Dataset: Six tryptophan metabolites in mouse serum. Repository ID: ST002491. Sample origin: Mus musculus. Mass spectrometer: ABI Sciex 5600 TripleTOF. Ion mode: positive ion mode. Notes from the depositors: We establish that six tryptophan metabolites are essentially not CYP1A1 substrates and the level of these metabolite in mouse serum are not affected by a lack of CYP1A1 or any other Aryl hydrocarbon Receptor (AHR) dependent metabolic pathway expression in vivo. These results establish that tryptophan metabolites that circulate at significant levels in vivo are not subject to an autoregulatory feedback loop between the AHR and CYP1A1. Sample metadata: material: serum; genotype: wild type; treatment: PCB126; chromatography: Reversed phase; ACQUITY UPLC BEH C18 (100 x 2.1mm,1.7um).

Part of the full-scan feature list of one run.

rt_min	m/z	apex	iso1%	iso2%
15.09	598.3884	6.6e3	42	-
15.09	333.2797	4.4e3	19	-
15.13	510.3563	3.2e5	27	5
15.13	532.3380	6.0e4	31	6
15.13	508.3769	5.7e4	30	-
15.13	530.3595	1.2e4	35	-
15.13	274.6561	3.4e3	-	-
15.13	538.3152	2.7e3	-	-
15.17	590.3831	4.4e4	30	9
15.17	612.3657	1.1e4	-	-
15.17	717.5547	4.0e3	40	-
15.17	284.2951	4.0e3	18	-
15.29	570.2837	2.9e3	-	-
15.29	527.3058	2.3e3	-	-
15.40	536.3719	2.4e4	29	7
15.40	558.3537	7.1e3	33	-
15.40	419.2778	2.4e3	-	-
15.40	463.3036	2.4e3	-	-
15.40	502.3745	2.2e3	-	-
15.44	375.2524	2.8e3	-	-
15.48	608.4658	1.9e4	39	9
15.48	878.5525	5.9e3	-	-
15.48	630.4481	5.7e3	51	-
15.48	353.2693	5.3e3	-	-
15.48	697.5254	4.6e3	39	-
15.48	900.5404	3.5e3	60	-
15.48	672.4207	2.7e3	-	-
15.48	346.2619	2.5e3	-	-
15.48	321.2408	2.4e3	-	-
15.48	662.4401	2.3e3	64	-
15.48	684.4219	2.2e3	-	-
15.52	283.2639	8.7e4	27	-
15.52	265.2532	3.4e4	22	-
15.52	380.2103	1.3e4	28	58
15.52	676.5459	5.5e3	-	-
15.52	339.1842	5.0e3	30	43
15.52	247.2430	4.4e3	-	-
15.52	844.5348	4.2e3	-	-
15.52	822.5535	4.0e3	46	-
15.52	544.3377	3.3e3	-	-
15.52	916.5856	3.1e3	40	-
15.52	546.2823	2.7e3	-	-
15.52	793.5464	2.6e3	-	-
15.52	754.5386	2.2e3	-	-
15.52	778.5364	2.2e3	46	-
15.52	619.4327	2.2e3	-	-
15.52	866.5710	2.2e3	47	-
15.56	524.3716	1.3e6	27	5
15.56	546.3540	2.1e5	33	5
15.56	482.3251	2.5e4	-	-
15.56	902.5399	4.3e3	49	-
15.56	894.6012	3.2e3	-	-
15.56	864.5588	3.1e3	77	-
15.60	281.6637	8.2e3	-	-
15.60	879.5724	5.0e3	-	-
15.60	614.3409	4.9e3	-	-
15.60	496.3767	4.2e3	-	-
15.60	632.9461	2.6e3	-	-
15.60	664.4198	2.4e3	48	-
15.64	675.5442	1.0e4	-	-
15.64	895.6050	3.6e3	-	-
15.64	879.5579	3.1e3	-	-
15.64	804.5492	2.8e3	-	-
15.64	861.5423	2.6e3	58	-
15.64	528.3778	2.3e3	-	-
15.68	677.4504	4.0e3	-	-
15.68	329.2709	2.8e3	33	-
15.68	766.5397	2.4e3	-	-
15.68	788.5279	2.2e3	-	-
15.76	423.2527	4.3e3	39	43
15.76	813.5429	3.4e3	-	-
15.80	594.4514	3.7e3	28	-
15.80	468.3914	2.4e3	29	-
15.84	703.5759	1.7e5	41	13
15.84	725.5584	5.4e4	41	11
15.84	343.2868	5.3e4	48	-
15.84	790.5613	1.1e4	46	-
15.84	400.7655	5.4e3	64	-
15.84	371.2658	4.9e3	41	-
15.84	352.2923	4.6e3	48	-
15.84	336.3267	3.6e3	-	-
15.84	502.4993	3.5e3	-	-
15.84	772.5503	3.1e3	52	-
15.84	424.3648	3.1e3	-	-
15.84	376.3198	3.0e3	-	-
15.84	429.3200	2.7e3	30	-
15.84	385.2937	2.3e3	-	-
15.88	550.3880	1.9e4	-	-
15.92	482.3252	8.4e4	18	5
15.92	504.3085	4.6e3	-	-
15.96	546.3541	2.1e5	28	6
15.96	552.3330	2.7e4	60	-
15.96	522.7100	2.4e4	-	-
15.96	627.4725	1.7e4	-	-
15.96	543.3456	1.6e4	67	-
15.96	506.3616	1.4e4	-	-
15.96	281.6636	1.1e4	38	-
15.96	555.3533	8.8e3	-	-
15.96	535.3565	7.3e3	69	-
15.96	815.5174	7.0e3	-	-
15.96	797.5404	6.8e3	-	-
15.96	551.3336	6.5e3	-	-
15.96	291.6475	5.2e3	-	-
15.96	808.0338	4.3e3	43	-
15.96	273.6727	3.0e3	47	-
15.96	562.3277	2.6e3	-	-
15.96	792.5693	2.2e3	-	-
16.00	524.3714	3.7e6	35	7
16.00	290.6496	1.1e4	42	-
16.00	554.3317	4.3e3	-	-
16.00	312.1611	4.1e3	-	-
16.00	294.1876	2.8e3	-	-
16.00	289.6493	2.5e3	-	-
16.04	641.9342	6.1e3	64	-
16.04	904.6201	2.4e3	-	-
16.04	311.6645	2.3e3	-	-
16.04	626.2970	2.2e3	-	-
16.04	619.2926	2.2e3	-	-
16.12	329.2695	6.8e3	-	-
16.12	400.7650	5.7e3	62	-
16.12	403.2856	5.7e3	-	-
16.12	380.2528	3.3e3	51	-
16.12	401.7647	3.2e3	35	-
16.12	720.5740	2.9e3	-	-
16.12	731.5341	2.7e3	94	-
16.16	343.2869	5.3e4	51	-
16.16	502.5003	4.0e3	-	-
16.16	706.5849	3.6e3	-	-
16.16	512.4157	2.9e3	-	-
16.16	468.3912	2.8e3	-	-
16.20	725.5583	5.2e4	43	12
16.20	371.2657	6.0e3	17	-
16.20	502.4973	4.4e3	49	-
16.20	507.2719	3.8e3	-	-
16.20	385.2943	2.9e3	-	-
16.20	741.5434	2.6e3	46	-
16.20	424.3656	2.2e3	-	-
16.24	303.2329	6.8e4	22	-
16.24	719.5722	7.0e3	-	-
16.24	359.1517	3.7e3	-	-
16.24	538.3869	3.7e3	31	-
16.24	868.5345	2.2e3	-	-
16.28	550.3878	2.0e5	32	6
16.28	572.3696	4.4e4	32	6
16.28	508.3403	8.3e3	29	-
16.28	303.6577	2.8e3	-	-
16.28	294.6710	2.2e3	-	-
16.32	352.3216	5.3e3	33	-
16.36	374.3040	7.0e3	28	-
16.39	355.2851	1.1e4	23	-
16.39	337.2744	3.8e3	-	-
16.39	359.2960	2.5e3	-	-
16.39	377.2670	2.3e3	-	-
16.47	279.2330	6.0e4	23	-
16.47	335.1518	4.7e3	-	-
16.47	261.2218	2.8e3	-	-
16.47	379.2854	2.7e3	-	-
16.47	337.1489	2.2e3	-	-
16.51	466.3299	8.6e3	-	-
16.51	552.4013	4.6e3	-	-
16.51	508.3774	2.3e3	-	-
16.55	790.5608	7.4e3	-	-
16.63	510.3933	2.4e4	30	6
16.63	468.3461	9.1e3	-	-
16.63	532.3747	4.6e3	30	-
16.63	380.2775	2.4e3	-	-
16.71	650.4397	8.1e3	41	-
16.71	672.4227	2.6e3	42	-
16.75	355.2855	6.8e4	23	4
16.75	377.2673	4.1e4	22	4
16.75	538.3880	2.7e4	30	7
16.75	337.2750	1.9e4	22	-
16.75	263.2377	1.6e4	21	-
16.75	372.3118	6.8e3	-	-
16.75	245.2274	3.5e3	-	-
16.79	560.3708	5.1e3	34	-
16.79	576.4043	4.0e3	36	-
16.79	772.5497	2.8e3	56	-
16.79	381.3527	2.3e3	-	-
16.83	311.2957	3.2e3	31	-
16.87	812.5435	3.5e3	-	-
16.87	427.2835	3.2e3	-	-
16.87	405.3009	2.6e3	31	-
16.91	367.1908	1.5e4	26	44
16.91	229.2172	4.4e3	-	-
16.91	326.1639	3.4e3	-	-
16.91	551.3651	2.5e3	-	-
16.95	443.3359	6.1e3	25	-
16.95	399.3098	4.0e3	27	-
16.95	394.3542	2.9e3	-	-
16.95	487.3618	2.3e3	-	-
16.99	351.2906	3.5e3	35	-
17.07	482.4068	4.2e3	32	-
17.11	538.3884	1.6e5	30	6
17.11	560.3706	3.4e4	28	5
17.11	438.3805	5.5e3	27	-
17.11	317.2488	3.3e3	-	-
17.11	288.6720	2.5e3	-	-
17.15	583.3876	4.7e3	41	12
17.19	256.2642	6.4e3	-	-
17.19	336.2794	6.1e3	46	-
17.23	385.3478	2.2e3	-	-
17.27	329.2488	3.3e5	22	3
17.27	311.2383	1.6e4	27	-
17.27	359.3166	4.0e3	28	-
17.27	341.3060	2.5e3	-	-
17.31	385.1691	1.3e4	31	40
17.31	711.5434	1.1e4	40	16
17.31	373.2138	9.4e3	30	-
17.31	351.2213	6.3e3	-	-
17.31	367.1955	5.9e3	28	-
17.31	305.2481	3.8e3	-	-
17.31	346.2756	3.1e3	-	-
17.31	383.1689	3.0e3	-	-
17.34	689.5610	1.6e4	47	14
17.34	888.5490	3.8e3	-	-
17.34	383.3687	3.0e3	-	-
17.34	445.3690	2.6e3	28	-
17.34	813.5422	2.5e3	-	-
17.34	796.5137	2.5e3	-	-
17.38	870.5491	2.6e3	-	-
17.38	828.5461	2.4e3	79	-
17.42	255.2328	3.8e4	19	-
17.42	237.2223	2.4e4	18	-
17.42	352.1790	8.1e3	28	42
17.42	311.1527	4.8e3	18	-
17.42	219.2114	4.6e3	-	-
17.62	643.2864	4.9e3	36	-
17.66	603.2945	9.8e3	29	9
17.66	531.2757	8.5e3	37	8
17.66	621.3044	5.7e3	-	-
17.66	553.2574	4.3e3	37	-
17.66	548.3010	2.3e3	42	-
17.66	576.3342	2.2e3	40	-
17.70	338.3430	7.3e4	26	3
17.70	269.2271	9.9e3	21	-
17.70	806.5619	3.8e3	-	-
17.70	286.2293	3.6e3	-	-
17.74	313.3218	2.8e3	-	-
17.74	360.3247	2.3e3	38	-
17.78	580.4353	1.4e4	34	7
17.78	602.4157	2.8e3	33	-
17.82	305.2488	7.2e4	23	3
17.82	805.5589	1.1e4	-	-
17.82	287.2378	6.7e3	20	-
17.82	361.1682	5.7e3	-	-
17.82	282.2808	3.7e3	-	-
17.94	804.5555	2.0e4	-	-
17.98	552.4035	1.4e4	30	7
18.02	376.3199	5.6e3	25	-
18.02	367.3368	4.3e3	-	-
18.02	354.3379	2.7e3	-	-
18.22	790.5595	8.9e3	57	17
18.22	637.3066	7.7e3	35	-
18.22	659.2885	7.6e3	42	-
18.26	826.5367	1.5e4	48	23
18.26	812.5426	7.8e3	44	25
18.26	574.3860	5.8e3	-	-
18.26	614.3995	4.6e3	-	-
18.26	335.1669	3.6e3	-	-
18.26	848.5672	2.6e3	81	-
18.26	561.4885	2.5e3	-	-
18.26	776.5206	2.3e3	64	-
18.30	281.2485	9.9e4	25	3
18.30	263.2375	5.7e4	21	-
18.30	723.5423	4.3e4	51	13
18.30	337.1682	2.0e4	27	41
18.30	245.2271	8.2e3	18	-
18.30	325.2127	4.3e3	-	-
18.30	319.1950	3.8e3	20	-
18.30	335.2200	2.6e3	-	-
18.30	822.5561	2.6e3	51	-
18.30	543.4775	2.6e3	-	-
18.30	870.5492	2.5e3	78	-
18.30	754.5387	2.5e3	52	-
18.30	211.1700	2.4e3	-	-
18.30	458.2244	2.4e3	43	-
18.30	772.5501	2.4e3	45	-
18.30	225.1852	2.4e3	-	-
18.30	303.2188	2.2e3	-	-
18.33	331.2643	4.3e4	25	4
18.33	313.2742	6.2e3	-	-
18.33	628.4329	3.6e3	25	-
18.33	370.2575	3.0e3	38	-
18.33	387.1834	2.8e3	-	-
18.33	894.5391	2.8e3	-	-
18.33	353.2662	2.6e3	-	-
18.33	375.2277	2.5e3	-	-
18.33	868.5320	2.4e3	-	-
18.37	701.5602	5.1e4	47	13
18.37	342.2789	2.1e4	50	-
18.41	357.3008	1.1e4	22	-
18.41	606.4500	8.0e3	42	-
18.41	339.2902	4.4e3	-	-
18.45	379.2445	3.2e3	43	-
18.45	351.2843	2.2e3	54	-
18.49	496.4217	2.4e3	-	-
18.53	457.3508	2.5e3	30	-
18.53	452.3955	2.2e3	28	-
18.69	552.4030	1.3e5	31	6
18.69	574.3850	2.6e4	36	6
18.69	295.6793	2.6e3	43	-
18.73	730.5390	3.0e3	47	26
18.93	812.5418	2.5e3	-	-
19.01	790.5605	5.5e3	52	-
19.09	357.3008	4.9e4	25	3
19.09	379.2830	2.5e4	24	4
19.09	339.2901	1.7e4	27	5
19.09	381.3526	7.2e3	31	6
19.09	265.2533	7.1e3	19	-
19.09	441.2534	2.9e3	33	11
19.09	198.1271	2.8e3	24	-
19.09	509.2802	2.8e3	26	-
19.09	772.5505	2.4e3	46	-
19.17	578.4191	9.0e3	39	9
19.52	241.8841	6.7e3	16	7
19.64	122.9638	1.4e4	-	-
19.72	246.8627	3.6e3	12	-
19.72	287.8893	2.6e3	17	-
19.72	363.7908	2.4e3	24	-
